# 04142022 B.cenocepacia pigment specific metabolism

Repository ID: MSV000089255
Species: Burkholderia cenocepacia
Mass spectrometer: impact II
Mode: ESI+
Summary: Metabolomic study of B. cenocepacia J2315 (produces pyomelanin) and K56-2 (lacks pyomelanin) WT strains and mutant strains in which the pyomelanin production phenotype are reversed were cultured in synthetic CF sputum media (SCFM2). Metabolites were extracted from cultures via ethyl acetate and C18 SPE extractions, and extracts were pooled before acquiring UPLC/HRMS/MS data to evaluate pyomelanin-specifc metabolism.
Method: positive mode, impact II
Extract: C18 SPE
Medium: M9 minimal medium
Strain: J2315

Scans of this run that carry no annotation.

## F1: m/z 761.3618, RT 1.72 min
# Product m/z  rel_int %
247.1755  6
291.1445  9
399.2151  4
761.3609  100

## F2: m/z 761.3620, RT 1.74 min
# Product m/z  rel_int %
247.1778  9
291.1457  10
441.1914  5
489.1931  3
761.3607  100

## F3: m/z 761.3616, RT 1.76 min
# Product m/z  rel_int %
247.1761  6
291.1449  9
340.1549  3
441.1945  5
489.1927  5
761.3609  100

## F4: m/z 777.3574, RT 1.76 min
# Product m/z  rel_int %
287.1288  39
288.1296  8
291.1448  11
356.1510  7
374.1611  21
375.1607  6
383.0797  4
655.2509  5
777.3549  100

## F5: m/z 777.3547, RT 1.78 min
# Product m/z  rel_int %
287.1303  37
288.1299  11
291.1459  14
356.1503  6
374.1621  17
375.1624  4
655.2478  5
777.3539  100

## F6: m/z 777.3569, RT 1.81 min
# Product m/z  rel_int %
287.1294  43
288.1307  8
291.1454  13
356.1516  8
374.1612  16
655.2537  6
777.3571  100

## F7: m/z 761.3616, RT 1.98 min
# Product m/z  rel_int %
247.1758  8
291.1460  6
340.1558  4
441.1941  6
761.3628  100

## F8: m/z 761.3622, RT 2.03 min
# Product m/z  rel_int %
247.1754  5
291.1432  9
761.3588  100

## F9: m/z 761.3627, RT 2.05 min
# Product m/z  rel_int %
247.1755  5
291.1452  7
761.3596  100

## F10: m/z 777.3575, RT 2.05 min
# Product m/z  rel_int %
263.1694  5
287.1288  39
288.1314  9
291.1437  11
356.1504  7
374.1615  19
375.1631  6
441.1912  5
777.3549  100

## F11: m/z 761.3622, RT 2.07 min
# Product m/z  rel_int %
247.1775  5
291.1454  8
761.3600  100

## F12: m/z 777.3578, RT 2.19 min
# Product m/z  rel_int %
287.1296  41
288.1311  7
291.1449  11
356.1516  5
374.1619  14
777.3544  100

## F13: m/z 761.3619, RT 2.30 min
# Product m/z  rel_int %
247.1767  5
291.1453  8
761.3604  100

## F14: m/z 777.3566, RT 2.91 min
# Product m/z  rel_int %
263.1729  4
287.1289  36
288.1308  11
356.1518  5
374.1611  19
375.1617  4
777.3548  100

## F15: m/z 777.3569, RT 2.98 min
# Product m/z  rel_int %
217.1190  3
263.1717  4
287.1297  42
288.1305  10
356.1516  6
374.1618  16
375.1616  6
399.2161  3
441.1905  4
505.1825  2
655.2526  4
759.3456  3
777.3553  100

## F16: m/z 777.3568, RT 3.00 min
# Product m/z  rel_int %
217.1174  3
263.1714  2
287.1291  37
288.1321  7
289.1348  2
356.1517  7
374.1617  19
375.1617  4
399.2193  3
441.1925  3
505.1827  2
655.2508  4
759.3446  3
777.3558  100

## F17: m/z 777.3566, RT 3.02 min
# Product m/z  rel_int %
217.1176  3
263.1718  2
287.1295  34
288.1304  10
289.1337  3
356.1508  6
374.1609  18
375.1610  5
399.2188  4
441.1917  4
505.1844  2
655.2510  5
759.3450  3
777.3557  100

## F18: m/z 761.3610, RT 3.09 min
# Product m/z  rel_int %
86.0597  3
247.1773  5
287.1306  7
374.1605  3
441.1927  5
489.1874  4
655.2499  4
753.4006  14
754.4016  7
755.4022  4
761.3610  100

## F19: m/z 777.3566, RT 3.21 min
# Product m/z  rel_int %
215.1384  1
263.1714  2
287.1294  10
288.1307  3
374.1606  5
375.1629  1
385.2448  2
655.2523  4
656.2545  1
673.2639  3
759.3436  4
760.3475  2
761.3607  2
777.3561  100

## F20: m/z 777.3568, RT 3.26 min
# Product m/z  rel_int %
215.1407  4
287.1292  41
288.1316  8
289.1351  3
356.1516  6
374.1617  20
375.1616  5
385.2442  4
399.2182  3
441.1933  3
505.1823  3
655.2504  5
656.2539  3
777.3555  100

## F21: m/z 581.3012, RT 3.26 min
# Product m/z  rel_int %
70.0648  13
86.0961  4
127.0861  6
155.0809  11
169.1327  4
215.1384  100
216.1416  9
272.1610  27
273.1638  4
287.1295  17
288.1298  5
374.1617  6
385.2443  86
386.2471  19

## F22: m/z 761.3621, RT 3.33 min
# Product m/z  rel_int %
70.0649  3
215.1388  4
229.1549  3
247.1761  7
340.1548  3
385.2430  4
399.2197  4
441.1926  5
443.1854  2
489.1889  3
515.3142  3
655.2521  4
707.3292  2
761.3610  100

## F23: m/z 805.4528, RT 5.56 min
# Product m/z  rel_int %
70.0644  4
120.0801  3
127.0856  5
155.0811  13
229.1541  100
230.1577  11
245.1239  3
302.1497  10
308.1966  5
376.2223  6
530.2959  80
531.2985  25
532.3016  5
638.3497  4

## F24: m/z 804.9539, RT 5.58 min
# Product m/z  rel_int %
70.0648  4
120.0804  3
127.0865  5
155.0814  15
229.1544  100
230.1577  13
302.1502  9
308.1957  4
376.2224  5
399.2030  3
530.2962  79
531.2999  24
532.3015  4
638.3527  3

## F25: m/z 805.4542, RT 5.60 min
# Product m/z  rel_int %
70.0650  5
127.0861  4
155.0811  14
229.1543  100
230.1577  14
245.1149  3
302.1497  9
308.1977  3
376.2231  7
409.2454  3
530.2964  72
531.3005  22
532.3029  5
638.3495  3

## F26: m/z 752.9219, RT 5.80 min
# Product m/z  rel_int %
70.0645  17
215.1387  100
216.1421  11
226.1187  18
229.1540  8
316.1869  12
340.1620  26
344.1821  16
425.2505  7
453.2454  17
653.3607  51
654.3627  16
751.3675  13
752.9200  41

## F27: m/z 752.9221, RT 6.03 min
# Product m/z  rel_int %
70.0647  12
215.1388  100
216.1420  11
226.1189  16
230.1131  6
316.1860  13
340.1611  26
425.2522  9
453.2454  18
545.2933  6
638.3495  9
653.3611  61
654.3647  21
752.9216  46

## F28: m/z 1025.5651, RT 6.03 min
# Product m/z  rel_int %
245.1138  9
342.1808  14
355.1609  6
455.2649  20
472.2918  7
486.2709  6
555.3298  7
583.3238  48
584.3266  16
682.3919  6
781.4601  10
827.4289  41
828.4324  18
1025.5652  100

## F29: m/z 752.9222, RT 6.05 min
# Product m/z  rel_int %
70.0647  15
215.1386  100
216.1415  13
226.1182  17
316.1860  11
340.1612  27
341.1651  6
360.1913  6
425.2507  6
453.2462  17
638.3536  7
653.3604  58
654.3630  19
752.9199  43

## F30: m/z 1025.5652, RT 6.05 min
# Product m/z  rel_int %
245.1133  10
342.1809  15
355.1610  6
455.2647  20
472.2910  7
486.2706  7
555.3300  7
583.3233  51
584.3267  17
682.3922  7
781.4600  11
827.4291  44
828.4319  20
1025.5656  100

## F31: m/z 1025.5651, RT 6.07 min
# Product m/z  rel_int %
245.1131  10
342.1806  15
455.2647  21
456.2679  6
472.2909  7
486.2699  7
555.3293  7
583.3231  53
584.3258  18
682.3916  7
781.4594  11
827.4279  46
828.4305  20
1025.5645  100

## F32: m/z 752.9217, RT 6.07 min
# Product m/z  rel_int %
70.0643  12
215.1386  100
216.1415  11
226.1179  18
230.1121  6
316.1869  11
340.1610  29
360.1910  6
425.2502  7
453.2442  17
638.3481  9
653.3605  58
654.3629  20
752.9199  50

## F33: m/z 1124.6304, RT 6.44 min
# Product m/z  rel_int %
342.1801  10
344.1805  12
454.2283  4
455.2646  11
472.2391  6
472.2896  4
583.3221  30
584.3249  9
781.4580  14
782.4608  6
926.4930  38
927.4964  19
928.4998  5
1124.6294  100

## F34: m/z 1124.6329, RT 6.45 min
# Product m/z  rel_int %
342.1808  10
344.1808  12
454.2291  5
455.2642  11
472.2399  7
472.2907  4
583.3228  33
584.3264  9
781.4581  14
782.4633  6
926.4946  36
927.4985  18
928.5010  4
1124.6310  100

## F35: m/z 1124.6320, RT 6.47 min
# Product m/z  rel_int %
342.1814  10
344.1818  11
454.2303  5
455.2655  13
472.2408  7
583.3250  34
584.3278  11
653.4034  4
781.4606  16
782.4633  7
926.4977  38
927.4998  19
928.5048  5
1124.6342  100

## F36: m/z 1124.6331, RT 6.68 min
# Product m/z  rel_int %
342.1803  9
344.1813  11
454.2282  5
455.2645  14
472.2390  7
583.3229  41
584.3264  12
653.4020  5
781.4590  17
782.4631  7
926.4959  38
927.4977  19
928.5012  5
1124.6321  100

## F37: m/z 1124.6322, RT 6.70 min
# Product m/z  rel_int %
342.1809  10
344.1818  11
454.2285  4
455.2650  14
472.2404  7
583.3237  36
584.3267  12
653.4023  5
781.4600  16
782.4623  7
926.4973  35
927.5005  17
928.5017  4
1124.6332  100

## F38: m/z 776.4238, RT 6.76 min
# Product m/z  rel_int %
70.0643  15
197.1270  7
229.1543  7
230.1133  15
245.1137  100
246.1159  10
296.1980  10
331.1611  9
395.2653  5
583.3256  7
725.4193  29
726.4207  14
774.4127  8
776.4249  42

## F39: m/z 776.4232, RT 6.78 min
# Product m/z  rel_int %
70.0650  10
230.1133  15
245.1132  100
246.1163  12
296.1965  10
331.1613  8
342.1812  5
455.2654  5
583.3237  9
626.3504  5
725.4185  32
726.4210  15
774.4155  6
776.4226  38

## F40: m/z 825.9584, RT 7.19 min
# Product m/z  rel_int %
199.1077  12
227.1018  35
230.1130  23
296.1974  19
331.1613  18
344.1813  100
345.1852  17
395.2662  10
583.3237  19
626.3489  11
707.4071  11
725.4183  61
726.4206  26
825.9565  100

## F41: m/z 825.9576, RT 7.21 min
# Product m/z  rel_int %
199.1070  11
227.1026  34
229.1179  10
230.1130  26
296.1976  19
331.1610  18
344.1815  100
345.1857  20
395.2652  11
583.3250  21
626.3519  10
725.4175  54
726.4208  22
825.9560  92

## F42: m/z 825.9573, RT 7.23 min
# Product m/z  rel_int %
197.1286  10
199.1076  12
227.1022  33
230.1130  23
296.1971  19
331.1619  19
344.1817  100
345.1852  16
395.2661  9
583.3263  21
626.3497  12
725.4182  66
726.4224  23
825.9577  92

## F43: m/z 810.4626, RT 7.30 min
# Product m/z  rel_int %
70.0645  4
126.0554  2
195.1119  2
200.1398  3
228.1346  3
263.1385  24
264.1430  3
308.1961  2
360.1913  100
361.1949  23
362.1976  3
459.2605  3
810.4626  20

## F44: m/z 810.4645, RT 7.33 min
# Product m/z  rel_int %
70.0647  5
200.1389  4
228.1336  2
263.1385  22
264.1414  3
360.1914  100
361.1938  21
362.1963  3
459.2593  4
810.4615  20

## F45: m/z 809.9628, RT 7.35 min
# Product m/z  rel_int %
70.0647  5
72.0807  3
195.1126  3
200.1391  4
229.1549  2
263.1387  26
264.1409  4
308.1969  2
360.1912  100
361.1945  23
362.1968  3
459.2592  4
638.3484  2
809.9617  16

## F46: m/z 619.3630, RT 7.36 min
# Product m/z  rel_int %
70.0648  100
72.0802  84
86.0960  71
132.1015  87
171.1496  54
213.1592  45
227.1018  60
229.1548  49
231.1714  48
245.1131  74
344.1822  61
457.2650  53
553.8165  46
583.3234  52

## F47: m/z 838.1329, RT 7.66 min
# Product m/z  rel_int %
70.0648  10
86.0964  4
101.0710  4
226.1196  5
245.1133  100
246.1163  9
340.1620  6
342.1819  6
453.2456  5
455.2662  6
583.3242  10
653.3605  11
827.4265  4
838.1342  54

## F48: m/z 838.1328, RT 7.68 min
# Product m/z  rel_int %
70.0649  8
226.1188  5
245.1133  100
246.1165  12
296.1972  3
340.1634  7
342.1829  6
453.2455  8
455.2652  5
583.3235  9
653.3615  12
654.3618  3
827.4277  6
838.1331  60

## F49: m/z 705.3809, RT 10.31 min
# Product m/z  rel_int %
291.1456  4
705.3798  100

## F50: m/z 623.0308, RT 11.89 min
# Product m/z  rel_int %
125.9906  17
331.9536  25
351.9593  20
393.9705  31
413.9765  18
415.9722  24
455.9889  23
475.9945  29
477.9887  44
540.0068  86
558.0201  26
623.0334  100

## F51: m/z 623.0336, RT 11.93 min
# Product m/z  rel_int %
125.9914  14
289.9419  16
331.9536  26
351.9612  16
393.9720  53
413.9760  25
415.9733  27
455.9874  29
475.9933  41
477.9911  46
540.0076  89
558.0177  38
623.0323  100

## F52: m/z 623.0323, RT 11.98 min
# Product m/z  rel_int %
125.9898  13
269.9392  16
274.9314  13
331.9521  24
351.9594  15
393.9717  31
413.9753  15
415.9720  22
455.9893  18
475.9929  28
477.9904  41
540.0067  70
558.0178  32
623.0286  100

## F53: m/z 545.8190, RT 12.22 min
# Product m/z  rel_int %
89.0598  10
105.0696  100
106.0731  13
133.0856  7
545.8165  23

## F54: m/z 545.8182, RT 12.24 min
# Product m/z  rel_int %
89.0591  8
105.0696  100
106.0728  10
485.2728  5
545.8176  21

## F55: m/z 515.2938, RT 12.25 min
# Product m/z  rel_int %
89.0597  7
105.0698  100
106.0731  15
133.0852  5

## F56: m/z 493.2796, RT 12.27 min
# Product m/z  rel_int %
89.0595  5
105.0696  100
106.0727  10

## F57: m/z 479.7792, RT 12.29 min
# Product m/z  rel_int %
89.0601  5
105.0696  100
106.0727  7

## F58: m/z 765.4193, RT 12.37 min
# Product m/z  rel_int %
105.0695  2
765.4171  100

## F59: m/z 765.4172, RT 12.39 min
# Product m/z  rel_int %
105.0704  3
765.4174  100

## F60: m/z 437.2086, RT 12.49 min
# Product m/z  rel_int %
195.0128  22
204.0181  19
204.9809  12
222.9916  12
235.0646  12
241.0004  14
253.0755  10
261.0433  19
279.0539  23
279.1066  21
297.0645  30
298.1319  17
307.1374  63
437.2081  100
